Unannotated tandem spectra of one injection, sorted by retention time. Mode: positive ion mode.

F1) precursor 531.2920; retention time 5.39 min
101.0215:13 108.9077:11 123.1154:12 124.1122:13 200.0539:13 222.0960:9 236.0114:15 254.9247:11 269.1556:13 274.8995:10 277.1414:100 277.1697:13 278.1418:21 279.1470:12 312.0079:11 316.8651:10 332.0348:10 337.1069:10 347.1109:12 372.9892:9 461.0758:12 493.1319:10

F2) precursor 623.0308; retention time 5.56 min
184.0720:18 269.9308:16 274.9293:14 293.8328:11 308.7811:10 331.9479:18 333.9543:10 393.9694:22 410.1770:12 413.9821:14 415.9744:11 435.9958:12 455.9925:17 475.9869:11 477.0128:10 477.9846:25 505.6945:13 540.0067:51 541.0106:16 558.0156:45 621.4132:100 623.0352:57

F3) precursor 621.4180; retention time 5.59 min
149.0211:24 255.1596:27 291.9704:27 331.9529:26 333.9428:43 349.9685:22 351.9771:22 382.8391:23 393.9370:28 393.9759:26 398.9596:22 409.1599:32 410.1521:23 413.9767:30 415.9764:38 455.9862:39 475.9891:32 497.2901:28 540.0066:100 558.0116:60 559.0077:43 621.4170:92

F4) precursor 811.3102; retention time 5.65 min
295.1462:2 409.1606:9 425.1377:100 425.2233:2 426.1397:31 426.2267:2 427.1338:16 428.1405:2 429.6685:2

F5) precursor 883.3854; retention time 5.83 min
119.0362:10 119.0818:10 121.0858:12 232.0005:12 258.8560:13 298.1472:11 361.0696:12 362.1091:10 424.9591:10 448.9826:12 451.1038:10 453.1884:100 454.1887:24 471.1996:16 485.0692:14 513.0967:12 675.0233:10 700.8983:13 717.4031:12 794.8980:11 850.7583:14 878.9753:12

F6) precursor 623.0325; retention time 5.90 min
80.9552:14 232.9132:13 268.1752:14 289.9425:21 311.8293:13 329.9955:13 331.9497:19 336.1919:15 351.9559:16 352.9464:13 353.9479:13 373.9649:19 398.7338:13 415.9759:17 477.9883:38 540.0087:89 541.0206:13 547.9399:13 558.0211:22 602.0201:18 621.3203:14 623.0309:100

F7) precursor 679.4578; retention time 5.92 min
168.9782:8 231.0147:13 309.1983:11 317.1659:12 337.1105:7 386.0388:8 420.1255:11 453.1793:11 453.2089:8 487.9588:10 488.2267:7 530.2079:8 565.1301:8 565.2530:7 569.0212:9 591.0712:7 620.9730:9 628.5400:12 639.3104:7 659.0624:8 676.5273:7 679.4579:100

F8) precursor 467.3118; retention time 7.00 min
135.1127:13 151.0811:11 198.8635:11 235.1419:14 250.9791:18 277.2213:18 294.3167:12 296.2980:15 317.1588:13 327.2896:100 328.2930:23 329.1686:16 341.9012:14 355.0852:19 366.9747:13 373.1427:12 385.2895:16 421.2180:15 421.9160:12 425.1928:13 426.3126:13 449.0038:13

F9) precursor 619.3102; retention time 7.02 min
133.0852:30 155.0926:40 198.0044:33 245.9474:33 270.9919:31 272.9293:30 279.1845:29 285.9508:30 319.2052:35 351.9686:42 353.9554:31 354.9449:42 384.3540:29 393.9678:57 455.9883:44 457.9658:35 477.9874:66 478.9994:31 540.0067:100 558.0174:61 597.3568:31 619.3131:83

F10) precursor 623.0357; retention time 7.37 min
125.9905:26 181.9868:19 184.0753:32 230.9210:21 243.9373:23 290.9300:27 299.6951:18 327.0298:20 393.9682:25 413.9775:27 416.0285:18 433.9559:20 455.9846:26 475.9874:32 477.9869:44 484.3669:37 540.0052:100 540.9983:25 558.0009:58 558.0425:22 559.0021:19 623.0290:85

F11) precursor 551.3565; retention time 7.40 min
95.0099:13 105.1179:10 110.0661:13 142.9402:11 156.0766:14 184.0736:12 188.0648:10 195.0027:20 208.1698:13 242.2757:12 244.8725:11 265.1849:11 289.2471:9 300.2974:11 311.8426:11 327.1770:15 330.0164:11 380.3147:12 403.0273:11 510.4972:11 524.1100:11 551.3549:100

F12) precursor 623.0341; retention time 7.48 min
86.0958:25 97.0965:21 116.8495:22 174.0467:22 184.0709:25 211.1316:21 246.9238:23 254.1730:23 282.2715:24 333.9464:42 351.9607:27 370.0198:22 415.9885:25 475.9913:53 477.9969:40 538.5111:23 540.0040:100 541.0009:22 541.6339:21 558.0144:33 558.8956:25 623.0272:84

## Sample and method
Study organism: Homo sapiens
Mass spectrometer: maXis
Study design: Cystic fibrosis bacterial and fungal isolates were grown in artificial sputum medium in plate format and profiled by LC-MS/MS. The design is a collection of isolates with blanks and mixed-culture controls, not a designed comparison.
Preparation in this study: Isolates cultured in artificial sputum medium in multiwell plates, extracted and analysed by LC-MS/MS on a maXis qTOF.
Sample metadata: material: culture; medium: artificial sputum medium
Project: CF Strains ASM Media
